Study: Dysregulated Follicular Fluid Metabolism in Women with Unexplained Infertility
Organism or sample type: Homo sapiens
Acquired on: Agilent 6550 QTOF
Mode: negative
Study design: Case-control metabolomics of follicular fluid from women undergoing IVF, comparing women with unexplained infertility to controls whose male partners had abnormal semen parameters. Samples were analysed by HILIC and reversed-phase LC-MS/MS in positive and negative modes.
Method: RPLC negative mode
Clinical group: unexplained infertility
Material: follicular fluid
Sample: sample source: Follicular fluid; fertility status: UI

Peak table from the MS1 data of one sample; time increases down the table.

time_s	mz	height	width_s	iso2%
1192	157.9033	5.2e2	31	-
1192	137.0215	4.9e2	40	-
1192	276.9866	4.8e2	50	-
1192	317.8249	3.9e2	50	-
1193	228.9579	5.4e2	10	-
1193	286.8763	5.2e2	6	-
1193	250.9915	3.9e2	29	-
1193	238.8916	3.7e2	11	-
1193	209.8266	3.2e2	5	-
1194	270.7932	8.5e2	47	-
1194	176.8329	7.8e2	60	-
1194	228.9852	4.8e2	26	-
1194	178.8544	4.2e2	14	-
1194	296.9922	3.8e2	14	-
1195	331.9151	7.7e2	21	-
1195	126.8996	4.8e2	11	-
1195	240.9872	4.4e2	6	-
1195	136.9077	3.8e2	11	-
1195	135.8928	3.7e2	9	-
1195	320.7363	3.6e2	32	-
1195	182.9832	3.5e2	13	-
1195	282.9973	3.0e2	7	-
1196	260.9263	5.9e2	17	-
1196	181.8343	5.2e2	22	-
1196	118.9240	4.4e2	17	-
1196	121.0263	3.8e2	8	-
1196	176.8553	3.4e2	10	-
1197	165.8344	6.2e2	11	-
1197	224.9884	3.8e2	8	-
1197	302.9945	3.1e2	8	-
1199	142.9893	4.1e2	10	-
1199	261.8079	3.8e2	26	-
1200	154.9876	7.7e2	21	-
1200	192.8817	6.9e2	74	-
1200	265.8450	5.7e2	33	-
1200	103.9168	5.1e2	54	-
1200	262.9914	3.8e2	9	-
1200	266.9818	3.7e2	11	-
1201	208.9798	3.7e2	8	-
1201	326.9829	3.3e2	9	-
1202	136.8599	5.7e2	62	-
1202	222.9202	5.6e2	15	-
1202	258.7600	4.9e2	36	-
1202	148.9446	3.8e2	14	-
1202	182.8549	3.4e2	9	-
1203	262.9845	3.2e2	10	-
1204	212.8893	7.1e2	31	-
1204	210.8376	4.2e2	33	-
1204	226.9917	3.4e2	5	-
1205	214.9904	5.7e2	33	-
1205	248.9931	4.3e2	19	-
1207	312.9056	5.8e2	15	-
1207	181.8934	5.2e2	23	-
1207	228.9532	5.0e2	6	-
1208	141.8662	8.0e2	14	-
1208	218.9821	4.7e2	10	-
1210	166.9901	5.8e2	8	-
1210	190.8884	5.3e2	8	-
1210	279.8494	5.2e2	6	-
1210	126.9003	3.3e2	9	-
1211	179.8366	7.3e2	17	-
1211	155.9069	6.4e2	37	-
1211	127.8673	4.8e2	24	-
1211	124.8876	3.7e2	24	-
1212	216.9165	5.4e2	16	-
1212	178.9523	5.2e2	7	-
1212	288.8698	4.4e2	30	-
1213	179.8404	7.3e2	8	-
1213	162.9954	6.6e2	9	-
1213	209.8297	6.2e2	11	-
1213	170.8796	5.2e2	14	-
1213	224.9916	4.8e2	21	-
1213	302.9858	4.0e2	10	-
1213	322.7354	3.9e2	8	-
1214	232.9232	1.1e3	45	-
1214	278.9349	4.8e2	19	-
1214	187.8681	4.6e2	21	-
1214	356.9133	3.6e2	19	-
1215	208.9007	7.7e2	9	-
1215	279.8516	6.9e2	16	-
1215	216.9859	6.6e2	19	-
1215	250.8981	5.6e2	52	-
1215	178.8543	4.9e2	15	-
1215	256.9473	4.9e2	17	-
1215	168.9857	4.7e2	29	-
1215	121.0257	3.6e2	23	-
1215	229.8678	3.5e2	25	-
1216	228.9558	6.3e2	8	-
1216	262.9878	5.5e2	10	-
1216	238.8900	3.5e2	7	-
1217	171.0155	5.8e2	37	-
1217	306.9330	5.3e2	24	-
1217	220.9810	4.8e2	17	-
1217	260.9240	4.3e2	17	-
1218	178.9740	7.6e2	21	-
1218	174.8560	5.9e2	29	-
1218	135.8919	4.5e2	13	-
1218	140.9511	4.2e2	7	-
1218	228.8482	3.9e2	20	-
1218	320.7369	3.6e2	12	-
1219	202.8238	5.9e2	145	-
1219	186.9945	5.5e2	28	-
1219	196.9400	4.5e2	18	-
1219	226.9887	4.3e2	9	-
1219	146.9844	4.3e2	22	-
1219	252.9880	4.2e2	9	-
1219	176.8552	3.5e2	11	-
1219	330.9774	3.4e2	7	-
1219	196.9220	3.3e2	9	-
1220	159.8417	8.5e2	46	-
1220	182.8559	4.6e2	23	-
1220	281.2429	4.5e2	13	-
1222	154.9457	1.2e3	12	-
1222	180.8544	7.6e2	37	-
1222	263.8468	5.5e2	68	-
1222	254.9817	4.9e2	19	-
1222	191.8119	4.7e2	39	-
1222	114.9298	4.0e2	23	-
1223	177.8420	8.6e2	31	-
1223	112.9031	7.8e2	23	-
1223	204.9524	4.8e2	23	-
1224	154.9504	1.0e3	11	-
1224	332.9140	5.8e2	12	-
1224	272.7923	4.3e2	8	-
1224	268.9796	4.2e2	19	-
1225	216.9188	4.2e2	22	-
1226	331.9141	6.4e2	30	-
1226	210.9275	6.0e2	7	-
1226	194.9855	4.5e2	25	-
1226	258.7592	4.1e2	14	-
1227	134.8627	1.5e3	108	-
1227	172.9247	1.5e3	22	-
1227	182.9503	9.2e2	62	-
1227	236.9903	6.3e2	20	-
1227	254.7650	5.1e2	38	-
1227	220.9776	4.6e2	6	-
1228	181.8935	4.4e2	25	-
1228	266.9857	4.1e2	12	-
1228	235.9268	3.5e2	18	-
1228	208.8398	3.5e2	10	-
1228	210.9951	2.9e2	23	-
1229	280.9793	5.3e2	45	-
1229	176.9093	4.7e2	12	-
1229	206.8182	3.6e2	25	-
1229	209.8267	3.5e2	6	-
1229	150.9423	3.4e2	8	-
1230	128.9940	3.5e2	16	-
1230	356.9108	3.1e2	14	-
1231	160.9122	1.1e3	38	-
1231	252.9380	8.7e2	45	-
1231	192.8825	7.3e2	21	-
1231	176.8328	6.5e2	30	-
1231	300.9852	5.5e2	18	-
1231	218.9836	5.2e2	77	-
1231	276.9875	4.2e2	31	-
1232	258.9152	1.3e3	85	-
1232	170.8293	9.3e2	110	-
1232	256.7625	6.9e2	55	-
1232	214.9215	5.3e2	47	-
1232	196.9796	5.3e2	14	-
1232	126.9010	5.2e2	8	-
1232	202.7976	4.5e2	20	-
1232	111.0047	2.9e2	12	-
1234	224.9945	5.8e2	17	-
1234	261.8100	5.0e2	10	-
1235	178.8548	4.5e2	19	-
1235	270.9773	4.0e2	17	-
1236	306.9313	4.9e2	11	-
1236	186.9964	4.3e2	11	-
1236	226.9865	4.0e2	9	-
1236	212.9917	3.3e2	14	-
1236	320.7360	3.1e2	8	-
1237	317.8255	4.0e2	8	-
1237	264.9860	3.3e2	11	-
1238	228.9569	5.7e2	29	-
1238	310.9098	4.4e2	11	-
1238	278.9364	4.2e2	17	-
1238	146.9831	3.9e2	12	-
1238	187.8683	3.8e2	35	-
1238	282.9766	3.7e2	19	-
1238	250.9899	3.4e2	8	-
1239	258.9165	1.4e3	11	-
1239	120.9344	6.9e2	17	-
1239	312.9055	6.2e2	25	-
1239	140.9925	5.5e2	9	-
1239	315.8274	5.2e2	32	-
1239	224.9881	4.9e2	16	-
1239	190.8861	4.6e2	12	-
1239	182.9836	4.5e2	34	-
1240	154.9459	1.2e3	12	-
1240	202.7995	6.2e2	12	-
1240	407.8961	4.6e2	10	-
1241	194.9231	7.2e2	48	-
1241	142.9899	5.3e2	32	-
1241	308.9904	4.8e2	27	-
1241	228.8481	4.6e2	15	-
1241	246.9942	4.4e2	10	-
1241	261.8091	4.1e2	15	-
1241	179.8532	3.3e2	12	-
1242	210.8378	4.0e2	17	-
1242	238.8878	2.9e2	10	-
1243	230.9000	3.6e2	11	-
1243	299.0106	3.6e2	10	-
1244	230.9823	8.1e2	47	-
1244	134.9146	6.3e2	27	-
1244	252.8949	6.1e2	7	-
1244	133.8847	5.5e2	13	-
1244	190.9926	4.8e2	8	-
1244	271.0167	2.7e2	6	-
1246	266.9834	5.6e2	10	-
1246	126.9005	4.2e2	11	-
1246	174.9966	3.9e2	16	-
1246	173.8386	3.8e2	16	-
1247	170.8790	6.4e2	20	-
1247	162.9965	6.2e2	51	-
1247	300.9870	5.1e2	15	-
1247	146.0222	3.2e2	11	-
1247	124.8881	2.9e2	10	-
1248	148.9450	4.4e2	12	-
1248	179.8345	4.2e2	6	-
1248	258.9977	3.6e2	7	-
1249	180.9796	8.8e2	8	-
1249	186.9949	6.0e2	84	-
1249	194.9826	5.5e2	11	-
1249	220.9817	4.7e2	16	-
1249	258.8103	4.0e2	6	-
1249	317.8248	2.9e2	7	-
1249	212.9648	2.9e2	8	-
1250	254.9802	6.6e2	19	-
1250	210.9264	5.0e2	7	-
1250	181.8348	4.8e2	9	-
1250	128.9933	4.7e2	20	-
1250	103.9163	4.1e2	11	-
1250	204.9565	4.0e2	10	-
1250	145.8822	3.9e2	9	-
1250	326.9838	3.5e2	7	-
1250	230.8399	2.4e2	7	-
1251	198.9961	4.6e2	12	-
1251	121.0262	3.7e2	20	-
1251	284.9893	3.6e2	9	-
1251	214.8515	3.5e2	9	-
1252	272.8992	6.5e2	5	-
1252	228.9589	5.2e2	13	-
1252	264.9903	4.8e2	16	-
1252	258.9765	4.3e2	18	-
1253	294.9782	4.6e2	10	-
1254	154.9452	1.4e3	15	-
1254	232.9224	1.0e3	28	-
1254	224.9907	5.5e2	6	-
1254	214.9927	3.5e2	7	-
1254	202.9900	3.0e2	9	-
1255	208.9299	1.1e3	159	-
1256	222.8387	6.6e2	13	-
1256	202.7964	5.1e2	24	-
1256	258.9948	4.6e2	8	-
1256	340.9977	4.3e2	30	-
1256	320.7379	3.9e2	11	-
1256	267.8419	3.0e2	9	-
1258	296.9451	5.0e2	41	-
1258	222.9196	4.7e2	10	-
1258	135.8912	4.6e2	25	-
1258	278.9349	4.3e2	10	-
1258	260.9207	4.3e2	16	-
1258	202.9146	4.3e2	19	-
1258	212.9929	4.3e2	24	-
1259	220.8417	1.2e3	76	-
1259	228.9863	5.6e2	42	-
1259	264.9867	5.5e2	26	-
1259	136.8594	3.8e2	12	-
1259	288.8720	3.6e2	13	-
1259	230.9032	3.3e2	10	-
1259	181.8928	3.1e2	11	-
1260	187.8696	5.7e2	4	-
1260	216.9183	5.5e2	18	-
1260	148.9460	4.2e2	30	-
1260	252.8941	3.2e2	10	-
1261	246.9230	9.7e2	14	-
1261	272.9029	8.4e2	20	-
1261	256.9504	6.4e2	58	-
1261	284.9943	4.9e2	18	-
1261	212.9670	4.2e2	12	-
1261	236.8941	3.9e2	5	-
1261	158.9773	3.9e2	21	-
1261	356.9138	3.8e2	17	-
1261	137.0205	3.7e2	10	-
1262	177.8417	6.1e2	17	-
1262	224.9935	5.7e2	11	-
1262	310.9079	5.5e2	23	-
1262	317.8262	5.3e2	14	-
1262	238.8889	4.8e2	8	-
1262	208.8404	3.6e2	24	-
1262	133.8833	3.1e2	16	-
1263	210.9450	7.3e2	18	-
1263	372.9261	3.8e2	4	-
1263	306.9961	3.0e2	14	-
1264	262.9894	5.2e2	11	-
1264	127.8668	5.0e2	61	-
1264	191.8137	4.5e2	14	-
1265	152.8753	5.6e2	17	-
1265	134.9144	4.9e2	13	-
1265	226.9903	4.6e2	31	-
1265	351.0044	4.4e2	12	-
1265	308.9897	4.4e2	22	-
1265	114.9313	3.9e2	13	-
1265	373.0034	3.2e2	9	-
1266	260.7812	8.0e2	49	-
1266	266.7973	7.2e2	7	-
1266	256.8172	7.0e2	45	-
1266	192.8809	6.3e2	45	-
1266	127.0007	5.3e2	11	-
1266	177.8560	5.1e2	9	-
1266	124.8881	5.0e2	7	-
1266	208.9791	4.8e2	19	-
1267	232.9800	4.7e2	19	-
1267	169.0058	3.9e2	13	-
1267	130.9632	3.3e2	17	-
1268	154.9478	1.3e3	9	-
1268	254.9827	5.7e2	46	-
1268	186.8671	3.9e2	7	-
1270	258.9946	5.1e2	12	-
1270	332.9088	4.6e2	14	-
1270	210.8394	4.5e2	16	-
1270	281.0005	3.1e2	11	-
1271	230.9821	9.3e2	38	-
1271	222.9199	4.7e2	8	-
1271	408.8921	3.1e2	7	-
1272	179.8377	7.2e2	58	-
1272	280.9805	5.1e2	34	-
1272	170.8791	4.3e2	11	-
1272	288.8691	3.9e2	6	-
1272	178.8551	3.0e2	11	-
1273	220.9787	5.6e2	12	-
1274	263.8445	4.8e2	9	-
1274	103.9169	3.9e2	31	-
1274	194.9013	3.8e2	9	-
1274	267.8441	3.4e2	11	-
1275	142.9892	4.9e2	44	-
1275	244.9826	4.7e2	11	-
1275	248.9935	4.1e2	20	-
1275	190.8856	3.5e2	6	-
1276	256.8181	7.3e2	50	-
1276	276.9873	6.2e2	15	-
1276	180.8564	5.0e2	14	-
1276	261.8090	3.7e2	16	-
1276	322.7351	3.6e2	15	-
1276	372.9268	3.3e2	13	-
1277	154.9484	1.4e3	11	-
1277	176.8325	7.2e2	58	-
1277	143.8619	5.9e2	21	-
1277	181.8940	5.7e2	7	-
1277	177.8422	5.0e2	11	-
1277	282.9754	4.1e2	7	-
1278	180.9850	1.2e3	78	-
1278	260.9224	3.9e2	7	-
1278	320.7376	3.4e2	19	-
1279	268.9814	6.3e2	11	-
1279	135.8905	3.8e2	20	-
1279	145.8807	3.3e2	5	-
1280	228.9555	7.7e2	18	-
1280	216.9855	7.5e2	60	-
1280	142.9137	5.3e2	14	-
1282	154.9893	4.9e2	26	-
1282	278.9330	4.6e2	6	-
1282	222.9212	4.5e2	11	-
1282	312.9065	4.5e2	13	-
1282	124.8881	4.4e2	46	-
1282	281.2439	4.2e2	38	-
1282	284.9927	4.1e2	10	-
1282	279.2299	3.7e2	10	-
1283	263.8484	4.6e2	10	-
1283	198.9970	4.5e2	24	-
1283	240.9886	4.0e2	15	-
1284	194.9238	6.6e2	29	-
1284	162.9960	6.3e2	10	-
1284	257.9177	5.1e2	7	-
1284	140.9934	3.5e2	13	-
1285	168.9867	5.7e2	7	-
1285	300.9857	5.1e2	21	-
1285	262.9875	4.1e2	7	-
1285	234.9975	3.0e2	15	-
1286	222.8401	8.7e2	20	-
1286	208.8412	4.3e2	38	-
1286	144.9885	3.4e2	10	-
1287	232.9277	9.8e2	17	-
1287	276.9877	4.6e2	16	-
1287	214.9892	3.6e2	6	-
1288	202.9576	7.2e2	17	-
1288	265.8449	6.6e2	61	-
1288	178.8549	5.3e2	24	-
1288	212.8915	4.2e2	5	-
1288	248.9191	4.1e2	25	-
1288	126.8996	3.6e2	22	-
1289	140.9502	4.4e2	16	-
1289	340.9991	4.0e2	10	-
1289	226.9929	3.9e2	11	-
1290	180.9689	9.3e2	8	-
1290	177.8403	6.4e2	24	-
1290	250.8980	6.2e2	22	-
1290	210.9261	5.7e2	6	-
1290	356.9131	4.3e2	36	-
